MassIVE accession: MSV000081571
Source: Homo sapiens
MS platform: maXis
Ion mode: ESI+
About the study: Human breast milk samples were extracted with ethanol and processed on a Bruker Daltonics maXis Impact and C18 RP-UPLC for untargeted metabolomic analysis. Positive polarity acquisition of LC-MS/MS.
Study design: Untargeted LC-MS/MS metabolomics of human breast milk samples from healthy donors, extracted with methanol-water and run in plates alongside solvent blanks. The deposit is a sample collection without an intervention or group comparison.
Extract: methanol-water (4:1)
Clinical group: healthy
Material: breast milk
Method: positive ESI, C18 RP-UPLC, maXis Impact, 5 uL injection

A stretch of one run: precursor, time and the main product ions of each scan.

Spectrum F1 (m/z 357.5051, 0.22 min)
97.0290=22
171.0333=24
185.0301=19
187.0271=31
189.0478=30
203.0392=26
245.0517=64
246.0518=48
247.0508=100
248.0562=18
263.0609=35
264.0633=29
265.0591=56
307.0749=18

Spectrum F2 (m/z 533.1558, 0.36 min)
182.0330=22
191.0383=40
200.0444=20
251.0594=5
261.0276=8
263.0600=36
272.0663=54
279.0412=10
281.0716=29
321.0505=18
344.0865=14
353.0899=54
362.0973=100
363.1024=6

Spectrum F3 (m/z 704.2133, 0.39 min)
163.0605=11
325.1133=5
362.0966=25
365.1057=100
366.1083=6

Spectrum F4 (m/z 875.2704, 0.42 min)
353.0939=5
362.0965=100
363.0982=10
533.1553=11
533.6567=5

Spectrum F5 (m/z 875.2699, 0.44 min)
353.0902=4
362.0966=100
363.1008=6
533.1530=13
533.6569=4

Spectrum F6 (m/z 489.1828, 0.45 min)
84.0461=11
97.0295=19
101.0627=9
102.0565=11
104.1083=6
127.0415=15
129.0546=5
130.0504=100
145.0484=49
147.0754=24
148.0608=74
163.0591=31
163.1142=6
310.1333=4

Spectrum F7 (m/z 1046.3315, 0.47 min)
325.1137=6
343.1249=5
362.0970=100
363.1008=8
365.1066=21
533.1552=39
533.6603=18
534.1611=8

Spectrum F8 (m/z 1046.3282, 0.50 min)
163.0592=6
325.1145=7
343.1263=6
362.0976=100
363.1000=6
365.1079=19
533.1548=44
533.6558=12
534.1579=4

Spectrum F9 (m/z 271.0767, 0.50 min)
97.0316=6
112.0233=8
113.0206=5
125.0202=5
138.0799=5
140.0171=100
140.0421=7
140.0863=7
142.0104=7
149.0096=12
166.0329=14
167.0392=5
172.9768=5
185.0336=4

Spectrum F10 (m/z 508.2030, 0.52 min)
91.0439=6
120.0801=85
121.0830=8
126.0527=8
138.0542=6
145.0480=6
149.0595=10
163.0628=6
166.0866=100
167.0860=6
202.0145=6
204.0828=7
272.0781=6
365.1048=61

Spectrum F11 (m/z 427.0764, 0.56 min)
116.9845=7
135.0175=7
138.0546=18
140.9848=8
158.9958=14
170.9958=23
189.0090=17
200.0426=7
219.0231=27
237.0266=15
261.0274=38
279.0367=100
280.0360=7
307.0184=6

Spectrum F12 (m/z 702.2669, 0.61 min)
145.0504=13
163.0600=26
272.0652=7
281.0695=7
325.1114=17
343.1330=4
353.0906=18
362.0972=100
363.0940=4
365.1072=16

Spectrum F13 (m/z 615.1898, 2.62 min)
189.0098=4
203.0787=5
231.9770=4
248.0772=5
301.0731=17
319.0462=6
337.1042=100
338.1068=15
340.2864=4
354.8932=6
423.4456=5
497.5243=5
536.2695=5
613.3076=5

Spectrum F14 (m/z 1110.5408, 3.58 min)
183.1476=8
185.0984=7
187.1417=7
211.1471=21
286.1743=100
287.1776=12
337.1064=10
385.2458=16
386.2577=8
977.2135=12
1009.9808=11
1014.9907=10
1039.2531=7
1039.4979=12

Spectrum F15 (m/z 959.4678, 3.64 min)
183.1497=20
184.1565=5
189.1247=7
211.1440=19
286.1758=100
287.1788=16
858.9002=7

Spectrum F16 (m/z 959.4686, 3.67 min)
183.1529=32
184.1551=10
189.1286=11
211.1447=22
286.1761=100
287.1768=19
302.9864=8
440.7379=9
609.3563=8
692.8238=8
788.3674=8
809.4810=8
864.4067=8
923.4733=8

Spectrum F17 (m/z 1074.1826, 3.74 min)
183.1500=16
189.1180=4
211.1449=22
212.1453=7
286.1776=100
287.1785=15
385.2450=9
686.4017=4
845.3740=4
939.7562=5
940.1009=6
979.1395=7

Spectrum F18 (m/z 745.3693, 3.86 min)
183.1503=54
184.1491=13
189.1279=12
211.1455=59
270.1441=7
286.1762=100
287.1767=12
301.1208=7
311.0820=7
319.1247=12
347.1256=14
367.0300=7
668.2855=10
668.7679=9

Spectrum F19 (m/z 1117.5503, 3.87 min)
183.1487=19
211.1404=15
286.1773=100
287.1795=21
383.2276=7
385.2467=10
401.2404=9
859.3765=7
915.9258=7
916.4384=7
925.4434=7
974.4659=18
974.9590=16
1117.5557=17

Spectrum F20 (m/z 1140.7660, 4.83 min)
183.1491=27
211.1455=25
226.1194=100
309.1548=25
323.1829=38
325.1933=25
327.1671=32
354.1773=25
436.2615=46
448.2296=30
511.2859=38
624.3738=36
952.5264=26
1051.5911=37

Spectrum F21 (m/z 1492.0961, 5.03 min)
183.1523=40
204.0897=21
205.1170=25
211.1437=39
226.1162=100
227.1200=17
268.1614=18
340.1808=19
410.2407=35
436.2540=29
437.2616=23
453.2402=34
465.2097=19
862.4727=23

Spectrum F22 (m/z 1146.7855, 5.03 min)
169.0961=14
169.1341=14
183.1474=47
211.1426=38
226.1188=100
226.1509=15
323.1696=26
339.2023=13
354.1805=20
367.2314=18
410.2423=14
436.2530=18
453.2432=13
473.2366=22

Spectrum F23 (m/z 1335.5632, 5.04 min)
169.0985=26
183.1487=44
211.1451=28
226.1191=100
227.1253=18
268.1671=36
282.1841=24
323.1700=20
367.2292=34
410.2365=25
436.2565=33
473.2422=22
480.3174=20
566.3232=22

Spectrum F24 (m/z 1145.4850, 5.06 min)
169.1347=32
183.1484=67
198.1248=35
211.1441=46
226.1183=100
226.1536=22
245.1273=29
268.1663=22
282.1791=28
410.2408=22
436.2527=23
453.2501=19
480.3136=20
1059.6121=21

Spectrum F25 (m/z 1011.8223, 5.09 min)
136.0741=22
183.1485=40
211.1452=63
217.1360=21
226.1181=100
227.0996=21
323.1728=31
327.1655=24
339.2034=22
354.1773=24
410.2450=21
453.2390=37
470.2428=24
624.3770=28

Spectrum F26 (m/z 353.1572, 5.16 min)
113.0576=4
118.9467=4
150.9680=14
173.0145=7
179.0762=7
189.0857=5
190.9447=4
210.9347=5
312.1995=7
328.9236=5
353.1589=100

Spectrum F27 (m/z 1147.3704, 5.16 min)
155.1176=35
169.1333=23
183.1486=44
197.1299=23
203.1220=46
211.1446=58
226.1187=100
323.1703=33
327.1690=27
436.2541=54
511.2854=27
598.3013=32
1059.6135=26
1143.6483=32

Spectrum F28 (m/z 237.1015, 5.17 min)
125.0791=5
131.0018=5
140.0036=6
156.0281=5
174.9826=5
177.0564=5
179.0255=6
183.0677=18
190.9653=4
193.0884=5
201.0788=14
219.0919=32
219.2767=5
237.1010=100

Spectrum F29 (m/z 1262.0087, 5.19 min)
110.0734=17
183.1480=30
203.1198=30
211.1443=38
226.1177=100
323.1721=22
327.1626=25
367.2350=18
436.2549=51
470.2551=20
511.2910=22
624.3688=29
1059.6182=25
1143.6405=21

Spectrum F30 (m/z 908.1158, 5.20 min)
155.1162=25
183.1483=100
197.1273=45
198.1244=38
203.1223=27
211.1451=62
215.1366=29
226.1184=80
242.1466=17
310.2124=19
339.2020=18
354.1760=31
507.2221=23
511.2858=20

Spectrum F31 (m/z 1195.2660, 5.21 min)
183.1486=36
198.1250=24
211.1439=34
226.1187=100
268.1269=43
286.1392=33
323.1742=38
327.1656=35
381.2155=45
399.2234=30
436.2535=42
511.2818=24
624.3697=31
1059.6123=26

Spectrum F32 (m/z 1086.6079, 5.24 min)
183.1487=47
198.1242=20
211.1446=53
226.1187=100
268.1300=36
286.1400=23
323.1706=24
354.1771=25
381.2126=28
399.2262=20
436.2565=34
470.2484=18
511.2847=25
598.3052=19

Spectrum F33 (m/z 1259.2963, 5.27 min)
183.1494=30
211.1456=56
226.1192=100
268.1660=31
367.2357=25
436.2572=37
453.2484=21
480.3175=20
511.2868=22
566.3302=24
624.3761=18
911.5035=27
1059.6312=19
1143.6508=29

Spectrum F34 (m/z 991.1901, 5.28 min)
169.1352=18
183.1488=37
198.1266=13
211.1457=48
226.1191=100
227.1226=19
245.1264=14
257.1241=14
268.1653=14
323.1700=30
354.1765=17
436.2555=27
453.2468=17
624.3718=18

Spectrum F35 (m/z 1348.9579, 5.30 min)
183.1490=44
211.1460=27
226.1180=100
323.1716=31
363.1674=25
367.2422=27
410.2420=31
578.2975=29
621.8625=22
624.3709=32
911.4968=31
912.5070=27
1074.5671=32
1144.6365=23

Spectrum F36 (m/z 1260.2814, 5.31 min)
183.1477=45
197.1285=21
198.1244=23
211.1447=40
226.1200=100
268.1663=24
323.1719=24
367.2347=35
410.2394=31
436.2523=33
453.2460=27
511.2831=21
911.4940=21
1143.6427=23

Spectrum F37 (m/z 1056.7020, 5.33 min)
115.0878=18
183.1511=36
198.1254=30
211.1478=23
226.1188=100
280.1690=21
294.1827=16
323.1733=22
327.1700=19
340.1617=36
354.1818=21
436.2530=26
453.2463=21
624.3655=32

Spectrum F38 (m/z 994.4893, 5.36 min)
183.1491=55
198.1230=26
211.1428=57
212.1416=28
226.1182=100
227.1205=29
233.1307=25
282.1805=25
323.1704=48
327.1661=29
410.2415=23
436.2578=25
453.2437=37
578.3029=22

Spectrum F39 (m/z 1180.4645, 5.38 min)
169.0970=30
169.1321=20
183.1479=35
211.1418=42
226.1175=100
268.1664=20
282.1844=33
323.1722=32
340.1594=20
363.1657=26
367.2347=23
436.2506=56
511.2874=24
1143.6426=25

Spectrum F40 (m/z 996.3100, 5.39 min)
101.0707=23
169.1325=20
183.1476=59
198.1253=23
211.1454=49
226.1178=100
227.1223=26
327.1650=22
354.1742=21
367.2365=21
410.2386=35
436.2557=32
578.2969=20
624.3756=25

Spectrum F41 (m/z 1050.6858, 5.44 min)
110.0725=24
169.1337=25
183.1487=32
211.1419=37
226.1187=100
227.1208=21
268.1665=26
323.1700=19
340.1556=22
344.1928=20
354.1709=30
367.2309=19
436.2606=26
863.4817=21

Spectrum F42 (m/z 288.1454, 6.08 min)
140.9462=6
172.1112=11
184.8834=6
211.0975=9
211.1517=8
229.1105=26
230.1186=7
233.1056=7
241.1532=7
242.2566=7
247.1233=71
265.1320=100
266.1326=15
283.1480=23

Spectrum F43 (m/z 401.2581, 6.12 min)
211.1006=16
229.1108=18
247.1214=64
248.1244=6
249.1546=4
265.1319=100
266.1361=10
283.1414=13

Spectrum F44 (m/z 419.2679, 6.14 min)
211.0997=13
229.1105=21
247.1217=64
248.1252=4
265.1325=100
266.1357=10
283.1422=13

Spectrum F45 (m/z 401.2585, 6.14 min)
211.1003=19
229.1085=11
247.0821=5
247.1230=64
248.1257=9
249.1533=12
250.1599=6
265.1322=100
266.1369=19
283.1419=18

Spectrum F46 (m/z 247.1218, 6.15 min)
133.0141=9
133.0800=10
183.0465=11
201.0532=11
211.0980=14
223.0890=10
229.1088=27
231.0979=13
247.1238=100

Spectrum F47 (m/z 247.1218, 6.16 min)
98.9722=16
116.9875=15
117.0735=14
124.0868=18
128.9965=17
139.0194=14
139.0776=15
157.0226=14
165.0394=13
166.8633=14
229.1138=66
232.1056=14
245.1102=15
247.1225=100

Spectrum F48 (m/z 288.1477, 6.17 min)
93.0695=7
119.0870=9
144.0996=7
167.0833=7
209.0258=6
211.0999=21
212.1074=10
229.1071=38
247.1229=72
248.1220=14
265.1332=100
266.1404=12
267.1345=14
283.1417=14

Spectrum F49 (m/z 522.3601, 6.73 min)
104.1101=21
124.9984=6
131.0042=8
181.0426=6
184.0731=100
339.2873=20
402.1151=6
409.0080=7
446.1104=6
452.2379=8
452.8974=7
463.2155=6
504.3558=7
522.3618=9

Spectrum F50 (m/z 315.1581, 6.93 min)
239.1325=14
257.1449=32
275.1522=100
276.1575=12
277.1888=5
291.1239=5
293.1641=37
311.1785=4

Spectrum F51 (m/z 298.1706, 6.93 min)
91.0548=5
115.0071=4
239.1320=27
241.1413=5
257.1418=52
258.1457=7
261.1464=5
275.1528=100
276.1562=30
277.1793=6
279.1467=8
293.1633=58
294.1632=8
295.1548=5

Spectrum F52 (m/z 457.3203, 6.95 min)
239.1317=14
257.1429=23
275.1528=100
276.1556=10
277.1863=6
293.1631=39
294.1667=5
311.1747=5

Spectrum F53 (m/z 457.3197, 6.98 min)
239.1324=12
257.1419=24
275.1527=100
276.1555=11
277.1873=5
293.1631=51
294.1667=6
311.1732=5

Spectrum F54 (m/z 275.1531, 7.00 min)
81.0363=2
84.9604=2
91.0529=2
110.9932=2
127.0101=2
127.0831=2
187.0612=3
205.0023=2
224.0363=2
239.1327=20
240.1342=2
257.1415=31
258.1466=4
275.1532=100

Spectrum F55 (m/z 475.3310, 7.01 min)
239.1343=6
257.1408=22
275.1532=100
276.1570=13
293.1637=42

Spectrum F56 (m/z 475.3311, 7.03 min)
239.1294=18
257.1412=28
275.1528=100
276.1562=18
277.1528=4
293.1633=82
294.1661=12
311.1716=12

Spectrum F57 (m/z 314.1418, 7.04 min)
108.9592=6
149.0675=5
165.0369=10
187.1132=7
239.1311=7
240.1413=6
257.1427=31
258.1395=6
271.0992=19
275.1535=100
276.1547=11
291.1355=6
293.1631=52
294.1713=7

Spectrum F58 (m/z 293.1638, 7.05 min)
239.1332=21
240.1396=4
257.1419=16
275.1520=100
276.1567=13
293.1635=45

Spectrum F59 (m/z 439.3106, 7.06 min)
201.1839=5
239.1285=9
257.1432=17
258.1480=6
275.1543=100
276.1557=15
293.1624=34
294.1727=4
311.1714=5

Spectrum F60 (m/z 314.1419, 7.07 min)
105.0370=7
149.0588=9
209.1542=5
216.1163=5
239.1315=19
257.1436=17
258.1470=6
271.0981=9
273.1153=5
275.1535=100
276.1562=15
293.1626=26
310.1393=6
311.1724=9

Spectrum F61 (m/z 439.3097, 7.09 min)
140.0672=7
219.1930=5
223.0872=6
239.1290=15
257.1423=39
258.1447=11
275.1514=100
276.1584=16
277.1655=8
293.1645=58
294.1685=9
295.1685=7
311.1703=9
339.3584=5

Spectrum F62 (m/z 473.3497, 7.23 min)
112.0275=32
131.0034=34
149.0122=20
167.0240=36
217.1261=48
223.0476=100
267.1592=21
285.1743=39
303.1853=95
321.1938=38
322.2260=55
322.7304=25
359.2095=80
377.2215=27

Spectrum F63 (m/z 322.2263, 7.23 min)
112.0294=5
119.0023=6
131.0044=12
149.0111=27
167.0241=44
223.0512=22
267.1626=15
268.1671=9
283.1596=7
285.1738=26
285.2429=8
286.1782=7
303.1839=100
304.1894=15

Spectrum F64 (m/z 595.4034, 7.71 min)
317.1782=67
318.1828=11
335.1902=100
336.1920=22

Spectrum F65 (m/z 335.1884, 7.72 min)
140.9864=23
146.9960=10
151.0096=9
156.9831=8
166.9951=12
174.9884=14
179.0254=8
189.0048=16
202.0100=8
225.0397=12
317.1800=78
318.1864=23
333.1468=15
335.1902=100

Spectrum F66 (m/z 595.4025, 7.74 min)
317.1792=64
318.1816=8
335.1899=100
336.1930=14
337.1947=5

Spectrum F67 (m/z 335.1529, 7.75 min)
128.9915=13
140.9848=15
146.9939=18
165.0113=19
168.9984=19
170.9957=15
174.9900=17
189.0052=15
201.0066=10
203.0212=12
203.0597=15
279.0783=12
317.1769=100
318.1844=23

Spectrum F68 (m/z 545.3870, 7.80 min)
205.0874=5
233.9862=5
265.2642=4
301.2047=7
317.1785=100
317.2399=5
318.1825=12
335.1896=76
336.1928=19
337.2034=10
366.1228=4

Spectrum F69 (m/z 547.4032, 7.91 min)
293.1768=28
294.1812=6
311.1898=100
312.1924=9
329.2011=92
330.2053=21

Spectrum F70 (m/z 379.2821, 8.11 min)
113.9954=8
130.9994=8
147.1186=7
158.9798=9
161.0275=6
170.9922=8
185.0113=8
189.0062=7
193.0512=8
203.0162=7
319.2007=11
335.1661=9
337.2047=7
379.2853=100

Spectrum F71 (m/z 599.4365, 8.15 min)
319.1964=32
320.1964=5
337.2053=100
338.2100=20
355.2174=20
356.2227=6

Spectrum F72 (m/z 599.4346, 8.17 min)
319.1950=24
337.2063=100
338.2086=17
355.2144=23
356.2211=4

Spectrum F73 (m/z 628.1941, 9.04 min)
167.0572=14
223.0652=39
224.0668=13
225.0431=47
281.0538=21
285.0068=33
299.0636=68
300.0613=30
304.0217=14
355.0706=100
356.0699=31
357.0691=27
359.0318=21
371.1010=15

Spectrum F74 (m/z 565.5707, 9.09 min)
206.9971=7
247.9609=6
259.0614=7
281.3006=14
282.2809=100
283.2862=19
298.9360=6
299.3042=25
301.3063=7
309.3225=12
310.3100=97
311.3163=25
327.3378=28
563.3699=6

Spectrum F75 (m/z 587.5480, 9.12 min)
109.1039=7
121.0294=6
126.0594=4
169.0115=5
184.0724=5
184.8823=5
225.0785=5
231.8729=5
235.9058=5
349.3489=5
553.2899=5
558.0169=10
585.2676=5
587.5494=100

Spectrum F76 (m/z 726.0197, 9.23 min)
118.0971=21
184.0704=44
233.1746=25
306.2819=27
331.2114=52
337.1075=29
337.2747=100
339.2980=40
365.1057=23
390.2507=21
392.2965=26
505.3406=24
585.5298=27
587.5300=22

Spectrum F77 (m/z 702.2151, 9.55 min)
184.0754=27
223.0656=50
225.0443=29
281.0546=14
285.0126=34
299.0631=47
300.0650=15
303.0223=17
355.0705=100
356.0729=27
357.0685=18
359.0273=50
371.1016=20
429.0909=17

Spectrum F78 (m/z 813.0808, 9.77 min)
117.0913=26
175.1329=17
184.0725=100
185.0817=10
233.1771=12
313.1991=14
389.2439=11
447.2921=16
505.3318=24
563.3742=30
621.4166=14
679.4604=29
737.5008=11
795.5521=10

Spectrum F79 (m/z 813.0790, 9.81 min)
175.1345=11
184.0764=100
185.0801=13
233.1819=7
309.2262=8
331.2154=16
389.2506=11
447.2881=29
505.3356=18
621.4265=14
679.4620=7
737.4960=8
795.5406=12
796.5401=10

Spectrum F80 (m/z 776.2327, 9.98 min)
167.0552=32
223.0654=34
224.0645=19
225.0442=19
281.0500=19
285.0114=24
299.0608=79
300.0620=20
355.0721=100
356.0690=39
359.0298=52
371.1039=31
373.0800=18
429.0910=32

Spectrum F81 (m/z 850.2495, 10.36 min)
223.0647=34
224.0636=17
281.0505=19
285.0136=21
299.0622=64
355.0687=100
356.0735=49
357.0690=17
359.0237=32
371.1038=43
372.0996=21
373.0817=16
429.0957=19
445.1189=15
